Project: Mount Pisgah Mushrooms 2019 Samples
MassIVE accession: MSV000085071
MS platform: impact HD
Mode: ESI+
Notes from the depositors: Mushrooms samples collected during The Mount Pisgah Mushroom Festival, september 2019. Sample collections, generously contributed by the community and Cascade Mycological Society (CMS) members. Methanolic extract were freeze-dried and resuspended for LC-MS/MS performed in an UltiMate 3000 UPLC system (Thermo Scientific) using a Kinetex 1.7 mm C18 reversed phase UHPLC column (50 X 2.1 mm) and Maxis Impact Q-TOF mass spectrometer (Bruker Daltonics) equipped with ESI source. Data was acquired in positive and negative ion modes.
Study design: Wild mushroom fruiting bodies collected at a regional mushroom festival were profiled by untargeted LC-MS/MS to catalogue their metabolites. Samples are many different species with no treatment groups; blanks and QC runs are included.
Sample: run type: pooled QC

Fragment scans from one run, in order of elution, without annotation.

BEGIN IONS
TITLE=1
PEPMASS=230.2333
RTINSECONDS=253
212.0914 6
212.2214 16
230.2331 100
END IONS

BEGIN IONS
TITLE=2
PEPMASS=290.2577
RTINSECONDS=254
88.0492 17
118.0624 8
122.0580 3
242.2339 100
243.2381 19
272.2460 5
290.2569 46
END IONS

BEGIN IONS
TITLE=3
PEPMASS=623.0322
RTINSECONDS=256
269.9265 4
289.9320 6
291.9288 4
331.9448 8
333.9432 4
351.9512 6
353.9465 4
393.9654 15
413.9713 11
415.9668 12
455.9843 14
457.9789 5
475.9901 18
477.9857 33
540.0043 78
541.0068 10
558.0158 25
623.0314 100
END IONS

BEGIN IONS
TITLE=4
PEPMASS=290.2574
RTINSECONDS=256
84.9328 5
88.0492 19
118.0613 7
224.8783 5
242.2332 100
243.2376 24
272.2405 8
288.2784 8
290.2575 33
END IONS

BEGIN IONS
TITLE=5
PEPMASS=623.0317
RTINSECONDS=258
287.9380 4
289.9305 6
331.9452 7
351.9533 6
393.9634 18
413.9717 11
415.9683 12
455.9819 16
457.9772 6
475.9912 18
477.9860 30
540.0038 87
541.0047 10
558.0145 27
623.0316 100
END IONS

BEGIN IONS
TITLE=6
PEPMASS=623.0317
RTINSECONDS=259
289.9312 6
331.9455 8
351.9508 7
353.9466 5
393.9637 14
413.9684 10
415.9670 10
455.9829 14
457.9779 5
475.9883 18
477.9858 28
478.9826 4
540.0039 83
541.0072 10
558.0143 25
623.0320 100
END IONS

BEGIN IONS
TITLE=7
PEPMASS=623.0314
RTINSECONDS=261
289.9319 5
331.9446 7
351.9508 6
393.9627 17
395.9594 4
413.9696 12
415.9662 9
455.9841 14
457.9803 5
475.9900 17
477.9861 32
478.9872 5
540.0037 77
541.0067 8
558.0151 26
623.0322 100
END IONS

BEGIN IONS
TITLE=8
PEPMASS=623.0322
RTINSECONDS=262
289.9337 6
331.9442 8
351.9531 7
393.9633 12
413.9697 11
415.9660 9
455.9825 14
457.9784 5
475.9900 15
477.9852 25
540.0049 77
541.0056 7
558.0141 22
559.0206 4
623.0312 100
END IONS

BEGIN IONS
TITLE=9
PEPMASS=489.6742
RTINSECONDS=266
268.0846 8
314.0762 9
319.0867 10
328.0925 28
333.1034 51
334.1057 6
342.1085 100
343.1111 11
489.6743 20
END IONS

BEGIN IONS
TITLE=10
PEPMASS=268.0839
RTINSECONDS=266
156.0606 2
184.0942 59
185.0976 9
196.0950 3
212.0910 52
213.0942 8
240.0873 2
268.0841 100
END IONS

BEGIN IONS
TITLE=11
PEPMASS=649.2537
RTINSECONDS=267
333.1033 7
336.1119 100
337.1148 29
338.1176 3
342.1084 10
489.6743 4
END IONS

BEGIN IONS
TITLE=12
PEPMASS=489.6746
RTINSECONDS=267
268.0849 9
314.0763 11
319.0868 9
328.0924 31
329.0951 3
333.1033 38
334.1036 4
342.1086 100
343.1114 11
489.6735 12
END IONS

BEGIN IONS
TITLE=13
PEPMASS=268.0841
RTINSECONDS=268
184.0941 66
185.0978 9
196.0944 3
212.0911 60
213.0945 9
240.0884 2
268.0843 100
END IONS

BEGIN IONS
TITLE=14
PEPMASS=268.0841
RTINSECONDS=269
156.0596 2
184.0588 2
184.0941 53
185.0968 7
197.0680 4
212.0909 56
213.0947 9
240.0859 2
268.0837 100
END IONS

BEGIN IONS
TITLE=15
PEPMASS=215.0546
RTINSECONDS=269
84.9336 9
93.0428 12
144.0616 10
162.0711 100
179.0912 9
184.0910 16
187.1113 16
188.0899 14
189.0962 17
190.0303 14
190.0691 51
190.1047 26
200.0927 9
212.0936 44
END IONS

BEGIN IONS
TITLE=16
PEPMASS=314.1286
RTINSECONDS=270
212.0912 10
268.0843 100
269.0876 15
286.0954 3
END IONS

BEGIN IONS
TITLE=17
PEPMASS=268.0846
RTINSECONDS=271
79.0275 3
83.0583 3
156.0582 4
157.0679 3
167.0641 3
168.0614 5
184.0943 65
185.0970 12
196.0961 6
212.0907 55
213.0937 10
268.0851 100
END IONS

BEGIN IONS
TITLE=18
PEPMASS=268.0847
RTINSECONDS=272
183.0843 5
184.0943 47
185.1031 5
212.0902 39
213.0932 5
268.0847 100
END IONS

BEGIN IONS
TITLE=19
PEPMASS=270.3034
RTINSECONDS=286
95.0605 1
98.9510 1
100.0866 1
102.1015 3
184.0935 2
184.1876 3
185.1999 1
186.2036 32
187.2075 4
212.0898 1
270.3032 100
END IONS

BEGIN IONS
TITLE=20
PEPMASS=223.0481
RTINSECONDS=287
84.9338 44
91.0274 21
151.0108 21
190.9827 87
191.9843 25
207.0145 74
208.0184 24
208.9963 100
210.9947 28
END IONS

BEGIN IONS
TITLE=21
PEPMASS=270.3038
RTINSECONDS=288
102.1018 9
184.0945 5
184.1876 7
186.2040 42
187.2041 4
212.0930 4
268.0848 9
270.3038 100
END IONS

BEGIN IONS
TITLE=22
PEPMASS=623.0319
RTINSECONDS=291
289.9320 4
331.9449 9
351.9516 6
353.9490 4
393.9640 17
413.9714 11
415.9676 11
455.9827 14
457.9795 5
475.9903 17
477.9855 30
478.9833 4
540.0040 79
541.0071 10
558.0153 25
623.0314 100
END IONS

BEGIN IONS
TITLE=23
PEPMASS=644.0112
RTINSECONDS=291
455.9820 5
573.0667 6
602.0180 25
644.0101 100
END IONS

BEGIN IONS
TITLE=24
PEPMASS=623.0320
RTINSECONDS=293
289.9329 6
291.9277 4
331.9450 8
351.9521 8
393.9632 18
413.9731 11
415.9673 10
455.9820 13
457.9748 5
475.9895 17
477.9853 31
540.0030 82
541.0065 8
558.0150 28
623.0311 100
END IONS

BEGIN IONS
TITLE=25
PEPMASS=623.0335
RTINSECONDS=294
289.9320 5
331.9413 5
333.9407 4
351.9505 6
353.9489 4
393.9644 18
413.9735 10
415.9654 13
455.9832 15
457.9812 6
475.9919 16
477.9859 31
540.0032 78
541.0060 10
558.0154 29
559.0197 4
623.0313 100
END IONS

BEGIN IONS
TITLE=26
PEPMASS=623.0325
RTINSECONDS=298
125.9686 4
289.9319 5
331.9449 9
351.9516 8
353.9474 4
393.9644 14
413.9702 9
415.9682 10
455.9832 14
457.9770 5
475.9918 19
477.9854 29
540.0041 80
541.0056 8
558.0170 26
623.0318 100
END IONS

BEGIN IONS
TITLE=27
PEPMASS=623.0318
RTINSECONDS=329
289.9328 5
331.9440 8
351.9513 7
373.9574 5
393.9651 16
413.9684 11
415.9672 12
455.9836 20
475.9900 21
477.9847 29
540.0032 81
541.0071 12
558.0154 24
559.0187 4
623.0322 100
END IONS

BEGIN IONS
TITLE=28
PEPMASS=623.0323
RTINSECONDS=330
287.9372 4
289.9314 5
290.9170 4
291.9296 4
309.9419 4
331.9458 11
351.9526 7
353.9442 4
373.9580 5
393.9646 20
395.9628 5
413.9730 11
415.9654 13
455.9836 17
457.9802 4
475.9903 16
477.9853 33
478.9797 4
540.0040 81
541.0051 8
558.0139 28
623.0327 100
END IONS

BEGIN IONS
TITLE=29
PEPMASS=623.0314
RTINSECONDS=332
289.9321 5
331.9428 8
351.9520 5
393.9636 14
413.9723 10
415.9657 11
455.9824 13
457.9801 5
475.9895 15
477.9859 24
540.0037 72
541.0085 9
558.0148 25
623.0320 100
END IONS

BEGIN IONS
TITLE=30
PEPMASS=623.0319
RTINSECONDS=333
331.9457 7
351.9548 4
393.9651 19
413.9709 10
415.9671 9
455.9831 14
457.9801 5
475.9887 16
477.9872 30
540.0039 77
541.0063 11
558.0153 24
623.0308 100
END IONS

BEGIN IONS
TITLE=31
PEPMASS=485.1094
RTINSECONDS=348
485.1098 100
END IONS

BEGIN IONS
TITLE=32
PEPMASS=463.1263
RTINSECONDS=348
73.0181 4
149.0253 11
167.0382 9
207.0151 25
208.0162 8
223.0492 60
224.0483 10
225.0281 75
226.0296 17
227.0228 16
266.0075 4
266.9860 5
281.0411 44
282.0392 12
283.0276 9
284.9971 16
297.0681 5
299.0504 100
300.0522 24
301.0489 13
325.3936 4
355.0602 13
356.0598 4
END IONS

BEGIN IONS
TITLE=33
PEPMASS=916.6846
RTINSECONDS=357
104.0826 32
184.0569 17
353.2527 4
492.3806 5
510.3926 31
511.3914 10
512.4178 4
572.3499 8
898.6512 7
899.6745 5
914.6561 5
916.6822 100
END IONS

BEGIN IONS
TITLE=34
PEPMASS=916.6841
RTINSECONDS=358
104.0823 42
184.0574 19
437.3657 5
492.3824 9
510.3936 48
511.3946 9
916.6831 100
END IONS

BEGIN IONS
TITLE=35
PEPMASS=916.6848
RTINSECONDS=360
104.0825 37
184.0513 11
510.3878 61
511.3884 22
898.6842 8
899.6754 11
916.6873 100
END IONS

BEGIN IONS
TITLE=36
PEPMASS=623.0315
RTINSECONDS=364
125.9681 4
289.9313 6
331.9449 6
351.9518 6
393.9633 19
413.9717 10
415.9673 11
455.9847 19
457.9778 5
475.9884 20
477.9849 33
478.9903 4
540.0028 87
541.0085 9
558.0152 27
623.0320 100
END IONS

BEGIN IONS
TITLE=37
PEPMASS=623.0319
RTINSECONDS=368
289.9327 5
291.9266 4
331.9456 6
351.9514 8
393.9653 13
413.9688 9
415.9663 8
455.9852 14
457.9790 5
475.9888 16
477.9854 28
478.9857 4
540.0035 74
541.0089 10
558.0173 21
623.0315 100
END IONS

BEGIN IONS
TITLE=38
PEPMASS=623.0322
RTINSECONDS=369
289.9337 6
290.9158 4
331.9456 8
351.9514 5
393.9661 18
413.9719 10
415.9677 12
455.9813 13
457.9797 6
475.9888 17
477.9854 28
478.9881 6
540.0054 78
541.0112 8
558.0157 27
623.0308 100
END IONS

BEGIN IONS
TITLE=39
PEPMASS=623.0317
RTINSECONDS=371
125.9681 4
289.9298 4
291.9268 4
311.9364 4
331.9426 8
351.9526 6
353.9485 4
393.9644 16
413.9725 9
415.9661 10
455.9811 15
457.9760 4
475.9911 16
477.9870 31
478.9803 5
540.0035 77
541.0070 9
558.0155 23
623.0317 100
END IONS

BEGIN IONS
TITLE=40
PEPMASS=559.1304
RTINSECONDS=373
288.0043 2
300.0493 2
356.0695 3
357.0551 2
559.1307 100
END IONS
